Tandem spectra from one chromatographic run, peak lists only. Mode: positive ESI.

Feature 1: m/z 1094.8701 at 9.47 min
<productMz>301.2162 319.2270 369.3511 391.2909 415.2124 687.5681 704.5996 1029.8319 1094.8696</productMz>
<y>42 370 668 26 25 999 155 30 400</y>

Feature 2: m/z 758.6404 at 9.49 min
<productMz>86.1014 111.1204 147.1142 151.1496 161.1324 184.0735 257.2265 281.0505 287.2750 327.2364 369.3542 395.3615 397.3816 478.3048 496.3277 670.5375 670.5908 698.6343 723.6009 739.6123</productMz>
<y>34 31 42 29 44 985 47 57 38 77 197 54 999 34 34 60 40 112 332 125</y>

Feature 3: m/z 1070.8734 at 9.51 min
<productMz>277.2166 295.2271 369.3517 663.5692 680.5958 1070.8733</productMz>
<y>79 377 579 999 130 245</y>

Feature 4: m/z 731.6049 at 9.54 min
<productMz>69.0474 147.1161 161.1364 176.1581 184.0727 217.1957 295.2246 345.2352 345.2532 346.2458 367.3359 367.3574 368.3404 369.3536 370.3510 395.3785 396.3647 396.3846 397.3781 490.3871 490.4128 491.4096 663.5718 666.4106 670.5661 671.5848 673.6093 714.5862</productMz>
<y>530 92 121 76 148 84 79 162 76 225 297 120 256 995 743 81 92 138 217 96 72 151 140 63 84 289 106 999</y>

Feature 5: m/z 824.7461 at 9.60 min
<productMz>88.1134 102.1285 184.0751 264.2697 335.1964 357.1738 369.3546 421.3440 481.3028 482.3041 500.3048 500.3442 520.5100 537.4736 537.4973 551.4748 551.4945 565.5137 662.5592 663.5532 691.6396 739.5801 739.6176 763.5735 764.5593 782.5653 789.6716 806.5673</productMz>
<y>39 79 78 127 34 21 147 25 23 41 35 22 494 22 30 40 75 23 21 32 40 33 30 21 999 105 23 54</y>

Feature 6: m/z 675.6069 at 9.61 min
<productMz>279.2303 360.3506 369.3578 371.3660 395.3630 397.3842 640.5424 640.6241 658.6310 675.6033</productMz>
<y>28 112 34 37 53 147 19 867 68 999</y>

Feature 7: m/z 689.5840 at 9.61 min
<productMz>135.1173 147.1171 161.1325 189.1644 205.1586 243.2104 257.2258 273.2607 285.2272 303.2318 319.2244 320.2319 321.2419 369.3514 370.3561 689.5782</productMz>
<y>15 16 21 15 22 23 14 14 16 56 44 23 204 696 40 999</y>

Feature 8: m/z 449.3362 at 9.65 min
<productMz>59.0637 60.0330 431.3421 449.3409</productMz>
<y>971 30 81 999</y>

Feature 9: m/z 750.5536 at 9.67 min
<productMz>88.1137 219.1000 339.2925 369.3529 379.2657 435.3309 451.4131 471.3777 527.4465 677.5515 715.6572 733.6180 733.6921 748.2606 750.5576</productMz>
<y>999 32 85 49 25 33 55 109 277 118 373 100 28 41 668</y>

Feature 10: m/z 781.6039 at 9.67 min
<productMz>59.0630 88.1139 116.1440 119.0306 239.0396 297.1528 298.1478 353.2170 354.2116 367.3306 369.3522 370.3554 475.3244 492.3494 493.3332 494.3482 511.3647 567.4449 568.4485 597.4868 598.4824 624.5021 680.5695 722.4575 746.6237 764.6411 779.0824 781.5970</productMz>
<y>62 27 14 9 7 28 11 18 12 18 85 63 17 7 7 27 10 7 13 11 16 43 10 19 138 51 19 999</y>

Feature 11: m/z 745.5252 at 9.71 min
<productMz>59.0641 341.2101 369.3526 370.3575 377.2589 685.5395 709.5496 745.5349</productMz>
<y>38 147 31 29 21 33 814 999</y>

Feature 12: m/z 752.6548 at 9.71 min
<productMz>59.0637 88.1134 199.0738 241.0870 255.1345 297.1510 353.2106 369.3528 453.3991 479.4077 479.4265 481.4228 493.4259 495.4396 507.4428 511.3750 521.4474 529.4592 567.4426 577.5289 623.5043 679.5641 699.7235 717.6582 717.6780 735.6257 745.6434 750.2849</productMz>
<y>42 780 112 207 66 333 410 91 46 93 41 59 60 92 67 241 47 43 523 56 999 562 103 40 62 203 42 53</y>

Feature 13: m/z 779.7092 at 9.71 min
<productMz>88.1129 89.1164 209.0104 221.0485 222.0499 237.0402 238.0401 253.0419 369.3498 411.2785 461.3083 473.3296 474.3303 480.3078 490.3205 491.3404 492.3419 506.4211 508.4504 520.4514 523.5292 726.6422 732.6024 744.6260 762.6304 762.6595 777.2359 779.7064</productMz>
<y>104 11 6 27 10 13 10 6 13 9 6 13 24 13 6 18 27 14 8 5 7 12 13 158 32 22 16 999</y>

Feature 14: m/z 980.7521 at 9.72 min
<productMz>291.2321 347.2583 655.4935 945.7799 963.7274 980.7543</productMz>
<y>82 21 101 23 999 417</y>

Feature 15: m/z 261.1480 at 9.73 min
<productMz>88.1119 98.9753 99.9776 140.0038 141.0090 141.0360 158.0170 158.9983 160.0005 160.0379 178.0408</productMz>
<y>75 999 664 284 95 690 151 177 709 101 53</y>

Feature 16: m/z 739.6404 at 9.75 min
<productMz>133.1028 147.1159 161.1381 175.1479 233.2291 295.2253 325.2148 343.2160 349.2033 367.3338 369.3473 370.3515 371.2125 371.2810 371.2982 413.2640 596.3535 679.5311 693.5621 693.5933 703.5226 704.6761 722.5940</productMz>
<y>24 25 59 34 21 24 120 38 39 59 411 46 33 70 37 28 34 72 999 132 27 27 139</y>

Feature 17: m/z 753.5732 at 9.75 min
<productMz>88.1153 325.2103 469.3547 469.3759 606.5294 624.5204 680.5580 693.5601 735.7325 736.6261 753.5782</productMz>
<y>38 47 20 18 24 11 18 534 29 17 999</y>

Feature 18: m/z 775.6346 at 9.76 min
<productMz>59.0641 88.1133 89.1176 147.1210 175.1460 184.0708 243.2096 247.2386 259.2395 273.2545 317.2137 343.2109 369.3544 370.3584 371.2873 685.5520 688.7340 715.4282 715.4783 740.6445 740.7061 743.5936 757.5391 758.6255 775.6256</productMz>
<y>129 444 43 55 24 43 56 28 58 30 120 50 937 460 104 389 95 72 277 775 25 74 74 74 999</y>

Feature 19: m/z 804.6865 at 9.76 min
<productMz>88.1129 116.1423 184.0769 369.3500 413.2682 414.2676 505.4180 505.4407 507.4197 507.4431 521.5076 522.5182 531.4387 533.4576 545.4430 547.4617 561.4858 573.4803 575.5032 575.5208 601.5241 603.5786 621.4867 769.6701 786.5788 786.7526 787.6703 787.7483</productMz>
<y>211 77 111 555 999 888 142 69 77 226 86 260 71 328 88 108 121 90 196 65 67 151 85 76 86 115 523 96</y>

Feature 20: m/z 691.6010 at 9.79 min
<productMz>135.1160 147.1159 149.1342 161.1311 179.1417 203.1741 243.2056 257.2234 260.2459 261.2532 277.2161 287.2695 295.2270 303.2301 305.2466 305.2594 323.2557 369.3511 370.3571 371.3610 397.3825 413.2634 590.3926 691.5988</productMz>
<y>15 24 16 50 16 31 16 21 20 14 84 24 184 15 36 15 47 156 53 43 695 24 17 999</y>

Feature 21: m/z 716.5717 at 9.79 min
<productMz>59.0623 147.1208 161.1310 243.2193 259.2360 302.2135 369.3516 370.3487 397.3790 398.3849 645.5605 670.5627 675.5683 716.5724</productMz>
<y>43 28 26 27 23 21 999 28 102 164 25 394 22 961</y>

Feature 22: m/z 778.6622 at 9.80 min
<productMz>88.1136 89.1156 209.0112 221.0499 237.0414 239.0622 253.0392 369.3497 461.2914 473.3316 479.2999 479.4109 491.3409 493.4242 505.4264 507.3344 507.4413 521.4619 533.4517 535.4672 549.4918 563.4984 577.5012 577.5266 660.6005 731.5854 743.6215 761.6372</productMz>
<y>493 47 53 164 91 41 67 67 38 227 40 91 250 39 86 65 154 99 59 88 87 56 52 70 37 80 999 301</y>

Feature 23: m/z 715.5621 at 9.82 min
<productMz>243.2089 301.2119 319.2321 345.2238 369.3500 371.3626 397.3807 669.5158 669.5537 697.6007 715.5544</productMz>
<y>39 33 79 29 30 24 191 24 999 33 247</y>

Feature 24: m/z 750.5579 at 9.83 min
<productMz>88.1136 369.3503 370.3597 371.3588 397.3855 621.4773 677.5474 715.6497 733.6165 748.2720 750.5581</productMz>
<y>999 41 25 33 39 28 44 28 47 28 509</y>

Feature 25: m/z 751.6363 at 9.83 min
<productMz>59.0618 88.1132 89.1173 369.3474 383.1608 398.3831 716.7119 734.6121 749.2624</productMz>
<y>32 999 128 38 35 79 64 36 77</y>

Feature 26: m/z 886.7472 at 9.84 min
<productMz>88.1101 313.2704 369.3533 551.4966 573.4819 575.5012 577.5145 577.5410 587.4661 613.4778 621.4611 627.5452 766.5820 851.7278 869.7161 869.7379 869.7678 883.8815 886.7466</productMz>
<y>9 14 30 22 39 411 134 53 11 50 12 27 17 18 67 22 23 18 999</y>

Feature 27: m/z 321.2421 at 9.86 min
<productMz>98.9783 133.1071 137.0718 140.9815 173.1310 191.1433 201.0081 321.2393</productMz>
<y>76 118 60 30 67 106 289 999</y>

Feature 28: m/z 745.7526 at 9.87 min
<productMz>88.1126 341.2060 369.3519 370.3571 371.3570 384.3687 398.4014 685.5654 687.5543 687.5864 709.5484 710.5622 745.7493</productMz>
<y>140 87 77 46 46 39 37 21 31 28 999 28 689</y>

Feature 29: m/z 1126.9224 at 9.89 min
<productMz>166.0984 277.2213 313.2663 467.3708 491.3719 493.3947 547.3990 561.4181 577.5165 589.4849 605.4745 615.4982 631.4899 747.5971 747.6207 771.5734 853.7278 853.7587 869.7294 870.7335 871.6970 871.7322 884.7074 887.7283 979.7686 1091.8171 1108.9213 1126.9147</productMz>
<y>23 12 11 23 32 25 14 14 209 94 18 132 41 40 52 12 16 16 26 32 15 107 9 11 48 10 10 999</y>

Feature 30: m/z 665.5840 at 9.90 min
<productMz>135.1180 161.1339 215.1830 243.2085 279.2326 295.2182 297.2426 367.3401 369.3509 370.3503 383.3391 385.3464 630.5201 648.6686 665.5878</productMz>
<y>21 42 24 24 71 21 112 40 999 49 25 28 27 58 274</y>

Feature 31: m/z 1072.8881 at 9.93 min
<productMz>279.2317 297.2429 367.3359 369.3518 385.3451 391.2827 647.5770 665.5688 665.5942 682.6115 995.8260 1037.8691 1055.8231 1072.8784</productMz>
<y>30 102 108 894 86 64 44 36 114 999 22 31 28 999</y>

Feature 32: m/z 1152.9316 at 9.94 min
<productMz>166.0993 369.3506 577.5204 603.5306 615.5007 631.5007 773.6290 797.6594 813.6509 855.6740 879.7364 897.7486 897.7859 913.7488 923.6969 985.7367 985.7638 1003.7760 1005.7615 1051.9194 1057.7546 1075.7534 1087.8130 1117.8105 1117.8401 1117.8733 1135.9382 1152.9312</productMz>
<y>33 35 37 119 133 40 53 18 18 18 38 85 31 19 21 35 37 20 25 48 66 39 49 51 21 50 18 999</y>

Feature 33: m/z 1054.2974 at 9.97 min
<productMz>184.0728 185.0756 186.0752 221.0853 281.0511 295.1131 341.0204 355.0700 415.0296 429.0875 503.1090 646.6625 796.6683 797.6795 797.7086 948.8776 1002.7856 1037.2839 1050.5652 1054.2974</productMz>
<y>298 56 16 22 45 15 18 100 13 68 59 12 33 25 16 14 18 26 16 999</y>

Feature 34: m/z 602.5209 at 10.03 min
<productMz>88.1122 264.2655 264.2784 282.2787 427.2989 455.3434 602.5167</productMz>
<y>483 140 52 12 15 46 999</y>

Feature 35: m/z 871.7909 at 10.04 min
<productMz>261.2207 263.2365 337.2727 571.4702 572.4746 573.4865 574.4904 575.5024 576.5054 597.4869 598.4897 599.5008 600.5057 601.5177 602.5193 836.7142 854.7302 868.9438</productMz>
<y>39 29 26 55 109 538 999 283 560 228 509 243 539 25 66 83 715 23</y>

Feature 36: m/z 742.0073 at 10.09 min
<productMz>350.3408 369.3521 370.3511 371.3532 495.4299 496.4422 524.4730 576.8460 577.8509 659.9263 706.6729 742.0065</productMz>
<y>6 17 13 8 8 11 7 9 273 121 23 999</y>

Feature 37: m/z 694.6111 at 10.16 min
<productMz>135.0822 135.1185 149.1311 153.0911 163.1476 187.1115 189.1263 191.1061 191.1817 205.1181 205.1945 219.1354 247.2464 265.2530 369.3500 393.3055 417.3410 431.3521 457.3636 471.3813 485.3809 485.4018 541.4714 579.5331 595.4895 677.5856 677.6866 694.6087</productMz>
<y>27 16 25 53 20 17 21 28 26 27 32 55 25 38 21 17 71 24 103 64 16 42 20 581 17 258 22 999</y>

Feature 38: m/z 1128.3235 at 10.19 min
<productMz>88.1126 184.0770 221.0859 281.0476 281.0631 295.1041 299.0673 341.0297 355.0706 369.1211 369.1350 369.3477 429.0910 503.1027 503.1255 651.1426 740.5763 1039.9171 1040.9271 1110.8954 1111.2710 1111.3035 1128.3070</productMz>
<y>6 16 39 24 7 16 14 19 99 20 5 15 131 17 15 13 14 19 38 9 18 39 999</y>

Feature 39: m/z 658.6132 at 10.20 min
<productMz>145.1007 147.1183 159.1165 189.1612 199.1503 201.1633 213.1608 215.1744 255.2136 259.2456 325.2949 367.3358 385.3475 623.4421 623.5699 641.5772 658.6112</productMz>
<y>19 28 62 21 20 22 36 19 27 22 17 789 589 32 77 49 999</y>

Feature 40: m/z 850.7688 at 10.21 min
<productMz>371.3629 547.3417 549.4872 550.4882 551.4940 552.4943 553.4973 574.4840 575.4983 576.4972 577.5078 578.5154 579.5033 579.5242 604.5316 605.5349 607.5389 785.6052 799.6149 799.6390 815.6653 817.6548 832.5869 833.5502 833.6702 833.7266 848.0557 850.7615</productMz>
<y>14 12 17 60 107 66 37 17 46 87 103 91 10 46 28 13 11 14 17 11 83 22 15 11 35 34 12 999</y>

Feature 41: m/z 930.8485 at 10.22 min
<productMz>74.0989 88.1149 102.1282 369.3502 593.5876 626.5932 709.5129 709.5674 710.5715 865.6133 913.7490 927.7206 927.8676 927.9141 930.8394</productMz>
<y>7 6 204 11 8 7 10 6 9 5 10 6 8 7 999</y>

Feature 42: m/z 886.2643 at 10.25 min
<productMz>580.8293 581.8350 582.8390 612.8865 613.8914 614.8972 867.8380</productMz>
<y>91 999 79 41 491 50 97</y>

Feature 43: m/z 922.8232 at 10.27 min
<productMz>201.1634 265.2527 267.2107 269.2253 285.2218 287.2372 293.2257 311.2370 313.2689 337.2746 339.2888 575.5034 577.5181 599.5020 601.5187 603.5334 621.4879 623.5021 625.5171 649.5180 887.7469 905.7570 919.8169</productMz>
<y>24 31 23 29 34 35 27 50 54 37 93 251 999 26 532 556 39 508 230 373 40 472 43</y>

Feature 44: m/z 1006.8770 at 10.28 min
<productMz>102.1286 125.1075 339.2861 369.3470 370.3542 371.3556 575.4996 575.5215 577.5179 577.5532 601.5239 603.5343 623.5001 623.5236 625.5043 649.5390 687.5605 687.6260 689.5677 726.5527 863.5291 872.7706 887.7577 916.7646 922.8084 971.8931 989.8267 1006.8724</productMz>
<y>192 9 15 95 23 6 36 8 76 11 38 57 47 19 17 34 10 10 10 26 22 34 11 9 9 30 42 999</y>

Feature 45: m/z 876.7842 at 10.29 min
<productMz>314.2778 574.4938 575.4971 576.5034 577.5076 578.5146 579.5184 580.5248 581.5259 600.5029 601.5144 602.5123 603.5137 604.5311 841.7390 858.7202 859.7515 873.9464 876.7813</productMz>
<y>5 8 19 57 104 129 104 24 15 29 58 87 75 6 13 6 102 5 999</y>

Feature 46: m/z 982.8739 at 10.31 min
<productMz>102.1286 184.0753 369.3538 600.5012 601.5391 614.4481 615.5269 656.4594 726.5467 905.7007 905.7567 942.6108 947.7221 947.8549 965.6848 965.7316 965.8258 979.7667 982.8751</productMz>
<y>215 6 48 6 6 8 6 8 12 10 17 5 10 23 19 105 40 5 999</y>

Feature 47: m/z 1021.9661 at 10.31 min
<productMz>88.1127 264.2679 369.3639 370.3585 601.5200 604.5925 612.6075 630.6146 903.7518 904.8425 916.8255 916.8646 919.6375 934.8568 1018.6947 1021.9613</productMz>
<y>68 7 15 12 7 6 6 108 9 9 17 8 7 36 22 999</y>

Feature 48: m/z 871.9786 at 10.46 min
<productMz>184.0682 574.5209 575.4769 598.4934 599.4807 601.5120 601.5374 784.6014 854.7375</productMz>
<y>339 200 999 611 306 920 409 467 244</y>

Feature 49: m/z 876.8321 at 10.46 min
<productMz>263.2373 264.2410 265.2498 575.5031 576.5064 577.5107 578.5217 579.5244 601.5190 602.5222 603.5249 604.5364 605.5377 841.7514 859.7647 873.9701</productMz>
<y>36 31 25 291 828 983 776 817 267 883 999 39 55 49 297 60</y>

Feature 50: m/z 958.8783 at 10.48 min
<productMz>59.0624 102.1283 654.6118 958.8733</productMz>
<y>15 306 7 999</y>

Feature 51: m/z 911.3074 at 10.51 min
<productMz>577.5250 599.4999 601.5150 603.5359 605.8356 605.9249 606.8453 607.8527 608.8579 609.8636 610.8688 611.8761 612.8837 613.8870 627.5371 908.3751 911.3064</productMz>
<y>8 9 33 28 14 5 171 189 186 148 114 79 50 18 6 7 999</y>

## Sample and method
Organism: Rattus norvegicus
Genotype: low capacity runner
Time: 52 weeks of diet
Treatment: caloric restriction 40%
Material: plasma
Method: reversed phase LC-QTOF
Feeding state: Fast
Study: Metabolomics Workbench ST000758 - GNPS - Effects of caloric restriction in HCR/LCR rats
